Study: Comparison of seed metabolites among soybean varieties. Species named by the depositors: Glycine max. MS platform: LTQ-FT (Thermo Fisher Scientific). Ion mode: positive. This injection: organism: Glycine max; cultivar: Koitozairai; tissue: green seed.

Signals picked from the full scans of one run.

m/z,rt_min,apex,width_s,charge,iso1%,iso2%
309.998,48.65,1.1e3,55,-,-,-
610.259,48.65,1.0e3,41,-,-,-
391.278,48.65,9.9e2,21,-,-,-
872.605,48.70,1.2e3,18,-,-,-
609.321,48.70,9.1e2,39,-,-,-
1146.756,48.74,1.3e3,24,-,-,-
607.262,48.74,1.1e3,37,-,-,-
1102.636,48.74,1.1e3,26,-,-,-
810.459,48.74,1.0e3,91,-,-,-
1139.486,48.74,9.4e2,42,-,-,-
376.019,48.78,2.4e3,55,-,-,-
304.640,48.78,1.3e3,64,-,-,-
871.474,48.78,1.0e3,26,-,-,-
811.920,48.83,1.8e3,29,-,-,-
1133.655,48.87,1.1e3,77,-,-,-
742.513,48.87,1.0e3,39,-,-,-
727.530,48.87,8.9e2,21,-,-,-
378.039,48.92,3.5e3,18,-,-,-
607.292,48.92,3.4e3,37,-,-,-
608.295,48.92,3.2e3,31,-,-,-
1134.748,48.96,4.0e3,386,-,-,-
541.281,48.96,1.6e3,72,-,-,-
626.280,48.96,1.4e3,24,-,-,-
569.806,48.96,1.2e3,66,-,-,-
1123.472,48.96,1.0e3,26,-,-,-
569.829,48.96,9.9e2,37,-,-,-
391.297,48.96,9.0e2,34,-,-,-
567.421,49.00,1.6e3,40,-,-,-
703.213,49.00,1.2e3,21,-,-,-
742.548,49.00,1.0e3,42,-,-,-
625.264,49.00,8.2e2,21,-,-,-
1133.874,49.00,8.2e2,37,-,-,-
551.352,49.05,1.7e3,53,-,-,-
607.266,49.05,1.5e3,34,-,-,-
1121.731,49.05,1.2e3,32,-,-,-
810.963,49.05,1.1e3,55,-,-,-
378.016,49.09,2.7e3,47,-,-,-
1119.820,49.14,1.5e3,68,-,-,-
1124.825,49.14,1.1e3,58,-,-,-
1102.837,49.14,9.4e2,16,-,-,-
1124.710,49.22,3.5e3,45,-,-,-
704.523,49.22,1.7e3,16,-,-,-
741.503,49.22,1.2e3,19,-,-,-
778.496,49.22,1.2e3,151,-,-,-
1118.598,49.22,8.8e2,102,-,-,-
1139.614,49.27,3.9e3,277,-,-,-
392.288,49.27,1.0e3,24,-,-,-
709.500,49.31,8.3e2,24,-,-,-
1118.860,49.36,1.3e3,118,-,-,-
551.854,49.36,1.1e3,27,-,-,-
1141.750,49.36,1.1e3,30,-,-,-
569.817,49.36,8.5e2,32,-,-,-
609.267,49.40,1.8e3,53,-,-,-
1103.671,49.40,1.6e3,19,-,-,-
1141.660,49.45,7.0e3,313,-,-,-
378.016,49.45,2.7e3,65,-,-,-
235.173,49.45,2.3e3,24,-,-,-
1118.633,49.45,2.2e3,27,-,-,-
376.019,49.45,2.1e3,13,-,-,-
1123.781,49.45,2.1e3,24,-,-,-
1133.793,49.45,1.4e3,67,-,-,-
810.327,49.45,1.3e3,48,-,-,-
1123.819,49.45,1.3e3,115,-,-,-
550.829,49.45,9.9e2,38,-,-,-
391.273,49.45,9.7e2,50,-,-,-
1123.468,49.45,8.9e2,43,-,-,-
280.264,49.49,3.1e3,16,-,-,-
1101.623,49.49,1.5e3,38,-,-,-
1146.755,49.49,1.1e3,30,-,-,-
810.393,49.49,1.0e3,115,-,-,-
117.589,49.49,9.6e2,115,-,-,-
280.263,49.54,2.4e3,16,-,-,-
732.563,49.54,1.4e3,38,-,-,-
559.352,49.54,1.3e3,35,-,-,-
745.502,49.54,9.6e2,11,-,-,-
710.519,49.54,8.4e2,35,-,-,-
304.640,49.58,1.3e3,30,-,-,-
872.526,49.58,8.7e2,35,-,-,-
1132.834,49.63,1.7e3,61,-,-,-
1132.614,49.63,1.5e3,30,-,-,-
685.449,49.63,8.2e2,24,-,-,-
376.019,49.67,2.2e3,16,-,-,-
1104.706,49.67,1.5e3,22,-,-,-
610.260,49.67,1.2e3,89,-,-,-
872.607,49.72,1.1e3,51,-,-,-
609.243,49.72,9.3e2,54,-,-,-
1133.878,49.72,8.2e2,16,-,-,-
378.038,49.76,2.8e3,33,-,-,-
1120.754,49.76,1.6e3,54,-,-,-
741.548,49.76,1.3e3,30,-,-,-
391.291,49.76,1.3e3,48,-,-,-
1139.482,49.76,1.1e3,79,-,-,-
562.321,49.76,9.0e2,16,-,-,-
626.279,49.81,1.1e3,38,-,-,-
378.009,49.81,8.9e2,49,-,-,-
704.523,49.85,1.3e3,43,-,-,-
778.581,49.85,8.8e2,49,-,-,-
711.496,49.94,2.2e3,30,-,-,-
1102.617,49.94,1.2e3,116,-,-,-
717.492,49.94,1.0e3,27,-,-,-
380.027,49.94,9.1e2,70,-,-,-
379.044,49.94,8.1e2,22,-,-,-
1123.432,49.99,1.2e3,65,-,-,-
235.187,49.99,8.9e2,46,-,-,-
1132.568,49.99,8.3e2,16,-,-,-
709.465,50.03,8.4e2,19,-,-,-
377.041,50.08,2.9e3,147,-,-,-
811.920,50.08,1.7e3,73,-,-,-
702.472,50.08,9.7e2,35,-,-,-
716.472,50.08,8.1e2,41,-,-,-
726.508,50.12,4.7e3,232,-,-,-
1140.618,50.12,2.8e3,257,-,-,-
304.641,50.12,1.3e3,71,-,-,-
871.627,50.12,1.1e3,54,-,-,-
727.455,50.12,8.6e2,22,-,-,-
609.269,50.17,1.5e3,19,-,-,-
308.001,50.17,1.4e3,87,-,-,-
380.023,50.17,1.3e3,73,-,-,-
1132.656,50.17,1.3e3,46,-,-,-
1124.622,50.17,1.2e3,24,-,-,-
1118.651,50.21,1.5e3,54,-,-,-
569.804,50.21,1.2e3,30,-,-,-
1134.711,50.21,1.1e3,73,-,-,-
1125.520,50.21,9.8e2,24,-,-,-
713.512,50.26,1.3e3,19,-,-,-
709.446,50.26,1.2e3,168,-,-,-
551.853,50.30,1.5e3,24,-,-,-
810.827,50.30,1.0e3,27,-,-,-
716.507,50.35,1.8e3,52,-,-,-
1141.750,50.35,9.3e2,14,-,-,-
810.350,50.35,8.3e2,35,-,-,-
1124.596,50.39,1.7e3,146,-,-,-
1133.661,50.39,1.2e3,107,-,-,-
559.343,50.39,1.0e3,49,-,-,-
1102.536,50.39,1.0e3,79,-,-,-
1102.837,50.39,9.0e2,13,-,-,-
235.187,50.39,8.6e2,30,-,-,-
1124.561,50.44,1.4e3,19,-,-,-
382.029,50.48,1.8e3,43,-,-,-
740.502,50.48,1.3e3,38,-,-,-
188.017,50.48,1.1e3,66,-,-,-
857.519,50.48,1.1e3,52,-,-,-
236.184,50.53,3.2e3,93,-,-,-
716.489,50.53,2.1e3,131,-,-,-
1119.599,50.53,1.0e3,79,-,-,-
378.039,50.57,3.4e3,41,1,21,-
609.229,50.57,1.2e3,153,-,-,-
309.998,50.62,1.2e3,43,-,-,-
378.048,50.62,9.4e2,81,-,-,-
378.015,50.66,2.6e3,11,-,-,-
376.019,50.66,2.4e3,57,-,-,-
1102.644,50.66,1.1e3,35,-,-,-
1125.743,50.66,9.4e2,41,-,-,-
117.590,50.66,9.1e2,46,-,-,-
569.806,50.71,1.2e3,52,-,-,-
796.595,50.75,1.2e3,38,-,-,-
1120.754,50.80,1.5e3,38,-,-,-
1132.661,50.80,1.4e3,57,-,-,-
1132.565,50.80,1.1e3,35,-,-,-
1124.823,50.80,1.0e3,74,-,-,-
1133.794,50.84,1.7e3,77,-,-,-
541.281,50.84,1.3e3,25,-,-,-
447.250,50.84,1.1e3,30,-,-,-
1123.595,50.89,2.2e3,85,-,-,-
377.032,50.89,9.3e2,44,-,-,-
379.031,50.89,9.2e2,27,-,-,-
377.041,50.94,2.5e3,16,-,-,-
609.267,50.94,1.6e3,99,-,-,-
1133.618,50.94,9.8e2,25,-,-,-
1118.643,50.98,1.8e3,49,-,-,-
728.522,50.98,1.6e3,30,-,-,-
540.949,50.98,1.2e3,14,-,-,-
1101.605,50.98,1.1e3,19,-,-,-
1132.792,51.03,2.0e3,104,-,-,-
716.559,51.03,1.5e3,147,1,55,-
810.461,51.03,1.1e3,55,-,-,-
810.393,51.03,9.8e2,113,2,64,-
1101.551,51.03,9.7e2,11,-,-,-
617.515,51.03,9.4e2,27,-,-,-
872.609,51.03,8.7e2,19,-,-,-
1133.709,51.07,1.7e3,44,-,-,-
717.492,51.07,1.3e3,63,-,-,-
810.377,51.07,1.2e3,25,2,51,-
1121.740,51.07,1.0e3,19,-,-,-
1102.581,51.16,1.3e3,99,-,-,-
378.016,51.21,2.8e3,16,-,-,-
1142.661,51.21,2.6e3,58,-,-,-
822.536,51.21,1.8e3,28,-,-,-
794.559,51.21,9.5e2,25,-,-,-
1139.486,51.21,9.3e2,66,-,-,-
1140.793,51.21,9.3e2,31,-,-,-
391.284,51.26,2.7e3,103,-,-,-
716.542,51.26,2.2e3,134,-,-,-
810.962,51.26,1.5e3,22,-,-,-
794.537,51.26,1.3e3,42,-,-,-
554.176,51.26,1.2e3,11,-,-,-
740.508,51.26,1.2e3,30,-,-,-
871.474,51.26,9.5e2,22,-,-,-
609.243,51.26,8.8e2,175,-,-,-
1141.751,51.26,8.3e2,39,-,-,-
716.509,51.30,1.9e3,50,-,-,-
380.021,51.30,1.3e3,31,-,-,-
1132.645,51.30,9.8e2,39,-,-,-
1132.616,51.30,8.7e2,39,-,-,-
740.547,51.30,8.4e2,38,-,-,-
376.019,51.35,2.7e3,47,1,35,-
716.455,51.35,1.7e3,50,-,-,-
309.998,51.35,1.4e3,28,-,-,-
561.820,51.39,1.0e3,44,2,97,-
1119.807,51.39,9.8e2,36,-,-,-
1102.532,51.39,9.7e2,14,-,-,-
1139.781,51.39,8.1e2,25,-,-,-
304.641,51.44,1.3e3,112,-,-,-
794.623,51.49,1.0e3,28,-,-,-
117.589,51.49,9.5e2,25,-,-,-
685.449,51.49,8.9e2,33,-,-,-
711.496,51.54,2.2e3,80,-,-,-
609.267,51.54,1.8e3,70,-,-,-
728.523,51.54,1.3e3,31,-,-,-
541.281,51.63,1.5e3,41,-,-,-
382.029,51.63,1.1e3,11,-,-,-
376.011,51.63,9.3e2,58,-,-,-
1102.645,51.67,9.7e2,20,-,-,-
778.555,51.72,2.7e3,30,-,-,-
1102.617,51.77,1.8e3,71,-,-,-
1119.825,51.77,1.7e3,128,-,-,-
615.514,51.77,1.3e3,47,-,-,-
1139.525,51.77,1.1e3,66,-,-,-
957.636,51.81,2.3e3,50,-,-,-
1118.630,51.81,1.8e3,30,-,-,-
615.473,51.81,1.4e3,60,-,-,-
380.027,51.81,1.0e3,46,-,-,-
117.589,51.81,1.0e3,56,-,-,-
380.013,51.81,9.8e2,43,-,-,-
777.552,51.86,5.8e3,50,-,-,-
1118.777,51.86,3.3e3,153,1,54,-
378.016,51.86,2.9e3,52,-,-,-
1118.900,51.86,1.0e3,35,-,-,-
610.303,51.86,9.5e2,27,-,-,-
1146.757,51.90,1.8e3,33,-,-,-
1081.612,51.90,1.2e3,14,-,-,-
610.260,51.90,9.9e2,208,-,-,-
1118.599,51.94,1.2e3,125,-,-,-
615.461,51.94,1.2e3,33,-,-,-
939.604,51.94,1.1e3,46,-,-,-
717.547,51.94,9.1e2,150,-,-,-
617.420,51.99,1.7e3,22,-,-,-
1118.855,51.99,1.3e3,47,1,51,-
188.018,51.99,9.1e2,16,-,-,-
599.410,52.03,4.1e3,30,-,-,-
956.632,52.03,4.0e3,46,-,-,-
235.177,52.03,2.9e3,69,-,-,-
1121.732,52.03,1.4e3,24,-,-,-
1118.552,52.03,1.2e3,186,1,79,-
810.942,52.03,1.1e3,133,2,73,-
376.019,52.08,2.9e3,66,-,-,-
1119.633,52.08,1.4e3,69,-,-,-
810.871,52.08,1.1e3,169,-,-,-
1103.757,52.08,9.1e2,58,-,-,-
717.491,52.08,8.3e2,24,-,-,-
615.482,52.08,8.2e2,32,-,-,-
1118.643,52.13,1.9e3,95,-,-,-
376.011,52.17,8.9e2,21,-,-,-
541.281,52.22,1.4e3,75,-,-,-
379.030,52.22,1.1e3,64,-,-,-
236.185,52.26,2.4e3,13,-,-,-
559.343,52.26,1.0e3,63,-,-,-
378.048,52.31,1.5e3,51,-,-,-
1125.775,52.31,9.9e2,27,-,-,-
377.034,52.31,9.9e2,45,-,-,-
1133.712,52.35,9.5e2,16,-,-,-
1104.709,52.39,1.4e3,75,-,-,-
1102.639,52.44,1.1e3,20,-,-,-
378.006,52.44,8.9e2,30,-,-,-
1103.755,52.44,8.9e2,10,-,-,-
378.039,52.48,4.3e3,39,-,-,-
551.352,52.48,1.7e3,18,-,-,-
583.415,52.48,1.4e3,26,-,-,-
600.419,52.48,1.2e3,20,-,-,-
1132.707,52.48,1.1e3,30,-,-,-
607.265,52.48,1.0e3,69,-,-,-
1102.832,52.48,9.8e2,15,-,-,-
569.804,52.48,8.5e2,31,-,-,-
391.291,52.52,8.8e2,23,-,-,-
379.039,52.56,4.7e3,338,-,-,-
378.016,52.56,3.2e3,61,-,-,-
376.032,52.56,2.7e3,834,-,-,-
1140.568,52.56,1.1e3,45,-,-,-
871.499,52.60,1.8e3,84,1,54,-
728.523,52.60,1.5e3,56,-,-,-
811.921,52.64,1.6e3,40,-,-,-
378.051,52.64,1.1e3,25,-,-,-
236.184,52.68,3.7e3,53,-,-,-
376.053,52.68,1.2e3,144,-,-,-
810.367,52.68,8.9e2,25,-,-,-
380.013,52.68,8.4e2,22,-,-,-
117.589,52.73,1.1e3,25,-,-,-
189.015,52.73,9.3e2,84,-,-,-
1125.601,52.73,8.9e2,40,-,-,-
726.474,52.73,8.7e2,22,-,-,-
1139.699,52.77,3.0e3,96,-,-,-
1118.777,52.77,2.8e3,81,-,-,-
1101.614,52.77,2.1e3,163,-,-,-
1124.822,52.77,1.7e3,28,-,-,-
376.029,52.81,4.3e3,1426,-,-,-
1125.715,52.81,2.3e3,30,-,-,-
1123.784,52.81,1.8e3,38,-,-,-
380.022,52.81,1.8e3,114,-,-,-
1125.743,52.81,1.6e3,48,-,-,-
810.943,52.81,1.2e3,17,-,-,-
1139.781,52.81,1.1e3,22,-,-,-
235.169,52.81,9.1e2,40,-,-,-
1102.537,52.85,1.2e3,140,-,-,-
377.041,52.89,2.7e3,167,-,-,-
1102.583,52.89,1.2e3,64,-,-,-
436.277,52.89,8.3e2,43,-,-,-
376.019,52.94,2.8e3,64,-,-,-
1124.763,52.94,1.8e3,110,-,-,-
699.596,52.94,1.6e3,62,-,-,-
1123.594,52.97,3.1e3,76,-,-,-
1119.638,52.97,1.2e3,40,-,-,-
871.600,53.02,3.9e3,149,-,-,-
378.038,53.02,3.8e3,10,-,-,-
871.652,53.02,1.0e3,38,-,-,-
1133.790,53.02,9.2e2,18,-,-,-
873.581,53.06,6.3e3,192,-,-,-
1101.829,53.06,1.5e3,23,-,-,-
435.775,53.10,1.4e3,104,-,-,-
379.029,53.10,1.1e3,69,-,-,-
873.531,53.10,9.9e2,46,-,-,-
235.177,53.15,3.4e3,79,-,-,-
872.555,53.15,2.4e3,79,-,-,-
1101.602,53.15,1.5e3,15,-,-,-
1102.644,53.15,1.3e3,28,-,-,-
1139.478,53.15,1.1e3,31,-,-,-
304.640,53.15,1.1e3,56,-,-,-
117.589,53.15,1.0e3,69,-,-,-
377.023,53.15,9.7e2,30,-,-,-
871.525,53.19,3.0e3,214,-,-,-
308.001,53.19,1.8e3,122,-,-,-
874.584,53.19,1.5e3,79,-,-,-
188.017,53.19,1.2e3,54,-,-,-
1083.688,53.23,1.2e3,38,-,-,-
796.594,53.27,1.6e3,21,-,-,-
561.789,53.27,8.2e2,56,-,-,-
811.918,53.31,1.2e3,26,-,-,-
687.495,53.31,1.2e3,49,-,-,-
872.629,53.36,2.2e3,155,-,-,-
377.045,53.36,1.1e3,26,-,-,-
1118.853,53.36,9.5e2,23,-,-,-
1124.558,53.40,2.5e3,141,-,-,-
808.380,53.40,1.8e3,31,-,-,-
806.384,53.40,1.7e3,34,-,-,-
1140.571,53.40,1.6e3,111,-,-,-
391.287,53.40,1.1e3,21,-,-,-
376.009,53.40,8.5e2,39,-,-,-
1124.479,53.40,8.2e2,26,-,-,-
810.942,53.40,8.2e2,37,-,-,-
872.604,53.44,2.8e3,174,-,-,-
609.268,53.44,1.3e3,44,-,-,-
666.530,53.49,2.5e3,31,-,-,-
256.263,53.49,1.6e3,18,-,-,-
1104.708,53.49,1.3e3,36,-,-,-
665.526,53.54,2.9e3,49,-,-,-
885.529,53.54,1.3e3,23,-,-,-
378.054,53.54,9.6e2,16,-,-,-
431.352,53.58,2.5e3,41,-,-,-
1123.470,53.58,1.4e3,70,-,-,-
872.476,53.58,1.0e3,86,-,-,-
1133.797,53.58,1.0e3,21,-,-,-
1123.403,53.58,9.3e2,44,-,-,-
1119.628,53.58,8.6e2,13,-,-,-
188.018,53.62,1.0e3,69,-,-,-
561.778,53.62,9.0e2,23,-,-,-
872.502,53.62,8.7e2,44,-,-,-
1141.582,53.62,8.7e2,26,-,-,-
1121.731,53.66,1.3e3,18,-,-,-
236.185,53.71,3.2e3,18,-,-,-
379.031,53.71,1.0e3,182,-,-,-
117.589,53.75,1.1e3,56,-,-,-
1123.554,53.79,3.4e3,160,-,-,-
1123.593,53.79,3.3e3,65,-,-,-
1123.433,53.79,1.3e3,67,-,-,-
189.015,53.79,1.1e3,26,-,-,-
377.032,53.79,9.6e2,69,-,-,-
380.038,53.83,2.2e3,267,-,-,-
872.528,53.83,2.1e3,144,-,-,-
1123.818,53.83,2.0e3,133,-,-,-
611.287,53.83,9.8e2,13,-,-,-
871.473,53.88,2.0e3,112,-,-,-
540.612,53.88,1.9e3,33,-,-,-
1141.623,53.88,1.5e3,23,-,-,-
680.479,53.88,1.4e3,28,-,-,-
561.838,53.88,9.8e2,38,-,-,-
436.288,53.88,9.6e2,20,-,-,-
898.631,53.92,3.2e3,86,-,-,-
1038.484,53.92,1.7e3,62,-,-,-
379.047,53.92,1.1e3,20,-,-,-
609.243,53.92,8.1e2,16,-,-,-
1123.736,53.96,4.2e3,119,1,72,-
